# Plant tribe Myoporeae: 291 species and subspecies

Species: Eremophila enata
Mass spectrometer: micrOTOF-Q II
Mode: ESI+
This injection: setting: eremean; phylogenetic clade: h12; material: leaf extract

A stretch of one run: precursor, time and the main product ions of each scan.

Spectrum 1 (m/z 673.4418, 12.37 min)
# ++++ (> 60 %)
301.215
# +++ (25–60 %)
319.226
# ++ (5–25 %)
133.100	289.213	302.216	320.229

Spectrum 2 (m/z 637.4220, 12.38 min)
# ++++ (> 60 %)
301.214
# ++ (5–25 %)
133.099	289.213	302.220	303.227	319.223
# + (≤ 5 %)
283.206

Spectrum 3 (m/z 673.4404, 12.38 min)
# ++++ (> 60 %)
301.215
# +++ (25–60 %)
319.225
# ++ (5–25 %)
133.100	302.218	320.226
# + (≤ 5 %)
289.216	303.224	321.236

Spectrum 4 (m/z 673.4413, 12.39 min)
# ++++ (> 60 %)
301.215
# +++ (25–60 %)
319.225
# ++ (5–25 %)
133.100	289.216	302.218	303.227	320.231

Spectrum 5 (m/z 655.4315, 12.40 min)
# ++++ (> 60 %)
301.215
# +++ (25–60 %)
319.224
# ++ (5–25 %)
133.100	289.215	302.217	303.231	320.231	321.241

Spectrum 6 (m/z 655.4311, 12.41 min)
# ++++ (> 60 %)
301.215
# +++ (25–60 %)
319.225
# ++ (5–25 %)
133.100	289.214	302.217	303.227	320.232	321.241

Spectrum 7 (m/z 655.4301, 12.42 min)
# ++++ (> 60 %)
301.214
# +++ (25–60 %)
319.225
# ++ (5–25 %)
133.100	289.213	302.218	303.233	320.227	321.239
# + (≤ 5 %)
339.253

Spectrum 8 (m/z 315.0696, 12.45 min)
# ++++ (> 60 %)
300.062
# ++ (5–25 %)
299.055	301.064
# + (≤ 5 %)
272.065

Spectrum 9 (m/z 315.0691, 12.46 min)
# ++++ (> 60 %)
300.061
# ++ (5–25 %)
301.064
# + (≤ 5 %)
272.064	299.057

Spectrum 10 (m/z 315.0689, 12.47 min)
# ++++ (> 60 %)
300.061
# ++ (5–25 %)
299.053	301.066

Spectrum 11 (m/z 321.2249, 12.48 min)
# ++++ (> 60 %)
95.085	133.099
# +++ (25–60 %)
81.069	83.083	93.070	105.069	107.083	109.101	121.100	123.116	135.117	147.117	149.129	303.230
# ++ (5–25 %)
67.054	91.054	119.084	134.103	145.100	159.115	161.133	163.144	173.129	175.146	187.147	201.164	229.194	275.235

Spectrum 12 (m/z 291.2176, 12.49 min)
# ++++ (> 60 %)
133.100
# ++ (5–25 %)
79.052	81.069	91.055	93.069	95.087	105.068	107.084	109.098	119.087	121.100	134.100	135.118	139.112	145.103	147.116	148.119	159.114	173.125	199.144	203.183	215.175	216.178	243.214	243.279	255.212
# + (≤ 5 %)
165.128	203.142

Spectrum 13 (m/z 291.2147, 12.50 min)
# ++++ (> 60 %)
133.099
# +++ (25–60 %)
135.115	215.177	243.210
# ++ (5–25 %)
81.072	85.063	91.054	93.069	95.085	97.099	99.078	105.069	107.086	109.102	119.084	121.100	123.118	134.103	147.115	159.112	159.145	161.129	173.129	199.145	244.213	255.205	261.219	273.217

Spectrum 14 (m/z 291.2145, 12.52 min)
# ++++ (> 60 %)
133.100
# +++ (25–60 %)
81.068
# ++ (5–25 %)
85.061	91.054	93.068	95.084	105.068	107.087	109.100	119.084	121.104	131.086	134.102	135.115	145.100	147.117	159.116	161.130	173.131	199.149	213.160	215.179	243.213	244.217	273.222
# + (≤ 5 %)
187.152	216.184	255.207

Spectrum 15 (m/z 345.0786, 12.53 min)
# ++++ (> 60 %)
329.062	330.071
# ++ (5–25 %)
147.122	284.062	301.071	331.069

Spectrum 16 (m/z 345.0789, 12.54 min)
# ++++ (> 60 %)
329.065	330.070
# ++ (5–25 %)
133.099	227.068	284.072	300.064	301.067	312.066	315.069	331.072	331.108
# + (≤ 5 %)
143.085	285.071	287.052

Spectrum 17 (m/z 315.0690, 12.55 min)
# ++++ (> 60 %)
300.062
# ++ (5–25 %)
301.065
# + (≤ 5 %)
299.055

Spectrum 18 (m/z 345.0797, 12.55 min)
# ++++ (> 60 %)
329.065	330.072
# +++ (25–60 %)
284.070
# ++ (5–25 %)
285.064	300.055	301.073	312.060	315.062	331.074
# + (≤ 5 %)
313.062

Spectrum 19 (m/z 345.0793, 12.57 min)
# ++++ (> 60 %)
329.064	330.074
# ++ (5–25 %)
284.068	300.063	301.066	331.077

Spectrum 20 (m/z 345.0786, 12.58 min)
# ++++ (> 60 %)
329.063	330.072
# ++ (5–25 %)
284.065	300.060	301.068	312.065	315.048	331.077
# + (≤ 5 %)
192.040	285.070	316.057

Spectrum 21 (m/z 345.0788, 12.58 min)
# ++++ (> 60 %)
329.062	330.072
# +++ (25–60 %)
284.067
# ++ (5–25 %)
285.077	300.058	301.069	315.050	331.077
# + (≤ 5 %)
316.037	317.061

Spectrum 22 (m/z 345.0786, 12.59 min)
# ++++ (> 60 %)
329.065	330.072
# +++ (25–60 %)
284.063
# ++ (5–25 %)
285.070	300.058	301.069	312.067	315.048	316.054	331.073
# + (≤ 5 %)
302.068

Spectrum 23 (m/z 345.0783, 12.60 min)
# ++++ (> 60 %)
329.064	330.072
# ++ (5–25 %)
284.064	300.064	301.069	313.070	331.077
# + (≤ 5 %)
192.040	285.065	302.071	312.055	315.045

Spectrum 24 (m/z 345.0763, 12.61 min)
# ++++ (> 60 %)
329.063	330.069
# +++ (25–60 %)
284.064	331.069
# ++ (5–25 %)
300.062	301.068	315.044

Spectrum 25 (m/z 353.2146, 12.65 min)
# ++++ (> 60 %)
81.068	95.085	107.083	109.099	123.116	135.081
# +++ (25–60 %)
79.054	93.069	105.073	119.085	121.100	131.083	133.101	137.132	145.099	147.113	153.089	159.113	161.129	163.072	173.131	195.098
# ++ (5–25 %)
97.064	117.069	121.063	149.092	149.126	271.201

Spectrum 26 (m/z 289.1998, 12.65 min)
# ++++ (> 60 %)
159.115
# +++ (25–60 %)
133.099
# ++ (5–25 %)
69.067	81.068	91.055	93.072	95.085	105.066	107.082	109.100	115.074	119.085	121.102	135.115	143.083	145.102	147.113	148.123	149.134	160.116	161.130	173.131	185.130	189.158	215.182	243.171
# + (≤ 5 %)
85.074	131.083

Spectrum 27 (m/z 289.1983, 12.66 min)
# ++++ (> 60 %)
159.116
# ++ (5–25 %)
69.069	81.070	91.053	93.069	95.085	105.069	109.103	115.074	119.085	133.099	143.084	145.101	147.116	160.118	161.128	173.130	185.131	215.177	216.180	243.173
# + (≤ 5 %)
73.060	79.051	107.085	121.102	183.112	226.165

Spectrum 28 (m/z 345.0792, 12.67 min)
# ++++ (> 60 %)
330.072
# ++ (5–25 %)
315.050	331.075

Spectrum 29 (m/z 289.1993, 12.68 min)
# ++++ (> 60 %)
159.116
# ++ (5–25 %)
69.069	91.054	93.067	95.083	105.069	107.084	115.074	133.100	143.081	145.102	160.120	173.130	185.130	215.176	219.136	243.171
# + (≤ 5 %)
119.084	147.114	161.131

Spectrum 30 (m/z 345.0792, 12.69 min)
# ++++ (> 60 %)
330.072
# ++ (5–25 %)
315.048	331.076

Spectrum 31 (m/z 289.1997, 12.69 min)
# ++++ (> 60 %)
159.116
# ++ (5–25 %)
81.069	105.071	115.074	119.086	133.100	143.085	160.119	161.133	173.130	185.130	215.178	219.136	243.173
# + (≤ 5 %)
91.056	93.069	145.098	147.114

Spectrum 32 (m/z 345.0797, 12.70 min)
# ++++ (> 60 %)
330.071
# ++ (5–25 %)
315.048	331.075

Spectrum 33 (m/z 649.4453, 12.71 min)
# ++++ (> 60 %)
289.214
# ++ (5–25 %)
290.217	307.224
# + (≤ 5 %)
308.232

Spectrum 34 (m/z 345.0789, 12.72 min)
# ++++ (> 60 %)
330.072
# ++ (5–25 %)
315.049	331.074

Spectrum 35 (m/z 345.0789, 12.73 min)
# ++++ (> 60 %)
330.072
# ++ (5–25 %)
315.049	331.075

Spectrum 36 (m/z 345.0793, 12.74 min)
# ++++ (> 60 %)
330.072
# ++ (5–25 %)
315.048	331.075

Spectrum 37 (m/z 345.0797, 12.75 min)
# ++++ (> 60 %)
330.072
# ++ (5–25 %)
315.049	331.074

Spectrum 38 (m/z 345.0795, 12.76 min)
# ++++ (> 60 %)
330.072
# ++ (5–25 %)
315.048	331.075

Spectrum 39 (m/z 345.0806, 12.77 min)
# ++++ (> 60 %)
330.072
# ++ (5–25 %)
315.049	331.076

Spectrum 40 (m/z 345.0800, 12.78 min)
# ++++ (> 60 %)
330.072
# ++ (5–25 %)
315.049	331.075

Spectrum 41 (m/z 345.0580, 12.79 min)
# ++++ (> 60 %)
330.072
# ++ (5–25 %)
315.048	331.076

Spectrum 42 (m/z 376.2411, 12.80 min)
# ++++ (> 60 %)
292.201	293.183	302.182
# +++ (25–60 %)
131.079	133.098	159.116	209.123	261.212	275.177	299.199
# ++ (5–25 %)
126.054	231.142	273.219	274.173	300.213	303.191	311.168

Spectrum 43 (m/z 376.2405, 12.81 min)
# ++++ (> 60 %)
292.198	293.187	302.183
# +++ (25–60 %)
133.103	209.130	271.202	299.197
# ++ (5–25 %)
69.066	111.082	125.065	131.082	134.106	147.125	159.111	189.128	243.178	247.132	260.023	289.213	295.217	303.229	317.138	358.237

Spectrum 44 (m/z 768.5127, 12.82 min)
# ++++ (> 60 %)
376.256	393.284
# +++ (25–60 %)
394.282
# ++ (5–25 %)
377.260	378.240	417.209
# + (≤ 5 %)
303.339	395.285	397.270	546.340

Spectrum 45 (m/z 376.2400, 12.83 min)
# ++++ (> 60 %)
292.206	293.184	302.185
# +++ (25–60 %)
209.130
# ++ (5–25 %)
91.057	126.060	131.082	133.100	159.119	167.101	173.125	177.124	197.133	218.131	219.114	253.189	271.207	275.180	276.175	289.210	294.186	295.197	299.200	300.201	303.183	358.253	359.244
# + (≤ 5 %)
57.067

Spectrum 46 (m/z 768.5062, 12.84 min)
# ++++ (> 60 %)
376.257
# +++ (25–60 %)
393.285
# ++ (5–25 %)
377.259	394.277

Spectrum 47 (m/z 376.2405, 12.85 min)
# ++++ (> 60 %)
302.184
# +++ (25–60 %)
209.127	292.200	293.186
# ++ (5–25 %)
57.071	131.088	133.102	145.101	159.115	167.105	218.127	219.112	253.190	271.202	275.175	289.207	294.190	299.197	303.190	358.245
# + (≤ 5 %)
126.047	195.142	197.138	210.118

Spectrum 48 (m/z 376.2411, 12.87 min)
# ++++ (> 60 %)
293.186	302.185
# +++ (25–60 %)
209.127	292.202
# ++ (5–25 %)
57.071	131.085	133.101	195.138	197.128	208.139	210.129	218.127	274.183	275.180	294.193	299.200	303.187	358.244	359.253
# + (≤ 5 %)
93.069	105.908	124.096	159.114	253.191	271.207

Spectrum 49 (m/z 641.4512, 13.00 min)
# ++++ (> 60 %)
303.230
# +++ (25–60 %)
321.241
# ++ (5–25 %)
133.101	304.234	322.247
# + (≤ 5 %)
291.230

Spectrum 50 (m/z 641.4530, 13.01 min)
# ++++ (> 60 %)
303.230
# +++ (25–60 %)
321.241
# ++ (5–25 %)
133.100	304.234	322.245

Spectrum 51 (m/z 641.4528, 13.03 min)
# ++++ (> 60 %)
303.230
# +++ (25–60 %)
321.241
# ++ (5–25 %)
133.100	304.233	322.244
